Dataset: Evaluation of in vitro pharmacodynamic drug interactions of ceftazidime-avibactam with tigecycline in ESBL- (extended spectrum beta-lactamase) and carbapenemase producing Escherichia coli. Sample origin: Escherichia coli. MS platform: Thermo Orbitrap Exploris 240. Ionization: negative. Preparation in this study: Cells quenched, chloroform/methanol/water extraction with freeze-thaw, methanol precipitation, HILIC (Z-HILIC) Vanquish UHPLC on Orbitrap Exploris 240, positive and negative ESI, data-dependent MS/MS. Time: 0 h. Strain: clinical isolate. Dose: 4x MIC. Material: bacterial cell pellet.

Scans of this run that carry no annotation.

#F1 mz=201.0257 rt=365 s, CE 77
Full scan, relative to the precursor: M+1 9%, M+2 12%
peakList:
  201.0255: 0.05
  182.9505: 0.02
  175.9344: 0.02
  157.0364: 0.05
  59.0139: 1.00

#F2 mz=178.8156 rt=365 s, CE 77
peakList:
  178.8154: 1.00
  175.5655: 0.02
  150.3305: 0.02
  80.9170: 0.29
  78.9190: 0.18
  77.6972: 0.02
  69.5414: 0.02

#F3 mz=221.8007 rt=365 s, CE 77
peakList:
  221.8009: 0.10
  132.8687: 0.04
  123.9022: 1.00

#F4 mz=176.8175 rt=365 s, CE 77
peakList:
  176.8173: 1.00
  139.3090: 0.04
  134.5899: 0.03
  78.9190: 0.59
  74.2677: 0.04
  50.6527: 0.04
  49.7029: 0.04
  49.4728: 0.04
  46.8575: 0.03

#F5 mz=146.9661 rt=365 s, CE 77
peakList:
  71.0505: 0.03
  61.9885: 1.00
  60.0633: 0.01
  45.9936: 0.04

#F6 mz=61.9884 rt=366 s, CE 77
peakList:
  61.9885: 1.00
  45.9935: 0.06

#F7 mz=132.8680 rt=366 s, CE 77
peakList:
  132.8681: 1.00
  112.7590: 0.01
  100.1996: 0.01
  50.8929: 0.01
  41.1129: 0.01

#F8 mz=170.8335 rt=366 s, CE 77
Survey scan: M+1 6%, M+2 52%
peakList:
  170.8337: 1.00
  83.3684: 0.06
  76.6087: 0.05
  46.0691: 0.05

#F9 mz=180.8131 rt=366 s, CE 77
peakList:
  180.8132: 1.00
  95.0136: 0.03
  83.0254: 0.18
  80.9169: 0.38
  78.9188: 0.08

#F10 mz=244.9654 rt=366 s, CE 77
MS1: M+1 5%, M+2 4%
peakList:
  59.0139: 1.00

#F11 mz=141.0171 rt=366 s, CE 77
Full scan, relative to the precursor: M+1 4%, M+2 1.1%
peakList:
  59.0139: 1.00

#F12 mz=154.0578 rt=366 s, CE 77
peakList:
  154.0576: 0.04
  105.0512: 0.02
  47.9995: 1.00

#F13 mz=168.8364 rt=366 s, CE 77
peakList:
  168.8364: 1.00
  46.1116: 0.04

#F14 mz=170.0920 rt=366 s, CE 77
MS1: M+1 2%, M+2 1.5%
peakList:
  170.0923: 0.64
  153.0654: 1.00
  80.9170: 0.37
  78.9196: 0.15
  72.0094: 0.42

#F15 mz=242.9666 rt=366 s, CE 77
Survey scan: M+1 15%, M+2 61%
peakList:
  239.7966: 0.05
  239.7295: 0.05
  61.9886: 0.09
  59.0140: 1.00

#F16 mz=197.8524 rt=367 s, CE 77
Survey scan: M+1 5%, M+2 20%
peakList:
  197.8538: 0.03
  73.9889: 0.02
  61.9885: 1.00
  45.9936: 0.05

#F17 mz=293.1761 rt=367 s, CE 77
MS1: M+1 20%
peakList:
  236.1057: 0.48
  221.1549: 1.00
  220.1473: 0.53
  192.1179: 0.07

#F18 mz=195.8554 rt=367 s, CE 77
peakList:
  156.8168: 0.03
  139.8828: 0.02
  119.9427: 0.02
  61.9885: 1.00
  45.9935: 0.05

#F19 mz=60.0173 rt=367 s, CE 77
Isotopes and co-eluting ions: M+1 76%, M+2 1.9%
peakList:
  60.0173: 1.00

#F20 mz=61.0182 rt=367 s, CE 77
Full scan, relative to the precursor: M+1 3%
peakList:
  61.0182: 1.00
  55.9738: 0.01

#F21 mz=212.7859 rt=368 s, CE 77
peakList:
  212.7859: 0.27
  114.9364: 0.03
  78.9190: 1.00

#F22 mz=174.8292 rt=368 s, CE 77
peakList:
  174.8282: 1.00
  77.2682: 0.10
  74.7423: 0.11
  67.2379: 0.14
  66.0173: 0.13
  59.0140: 0.13
  44.7195: 0.12

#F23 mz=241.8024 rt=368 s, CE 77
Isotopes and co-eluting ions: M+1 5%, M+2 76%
peakList:
  241.8024: 0.05
  174.9406: 0.02
  61.9885: 1.00
  59.0140: 0.03

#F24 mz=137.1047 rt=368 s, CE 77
peakList:
  137.1048: 1.00
  93.0348: 0.02

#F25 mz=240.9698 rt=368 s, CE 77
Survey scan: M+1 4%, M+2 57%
peakList:
  101.9244: 0.02
  80.9171: 0.03
  61.9885: 0.07
  59.0139: 1.00

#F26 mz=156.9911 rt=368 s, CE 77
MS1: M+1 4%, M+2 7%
peakList:
  93.4090: 0.06
  93.4019: 0.08
  59.0139: 1.00
  55.2554: 0.07
  41.9752: 0.07

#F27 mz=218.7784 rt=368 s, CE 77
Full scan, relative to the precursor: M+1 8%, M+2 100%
peakList:
  218.7787: 0.39
  80.9169: 1.00
  78.9190: 0.43
  59.0140: 0.02

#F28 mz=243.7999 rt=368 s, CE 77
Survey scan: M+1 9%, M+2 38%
peakList:
  243.7994: 0.04
  198.9115: 0.02
  61.9885: 1.00
  59.0140: 0.08

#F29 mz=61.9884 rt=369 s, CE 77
peakList:
  61.9885: 1.00
  45.9935: 0.07

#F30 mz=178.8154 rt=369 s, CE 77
peakList:
  178.8155: 1.00
  80.9170: 0.31
  78.9190: 0.29
  62.0005: 0.01
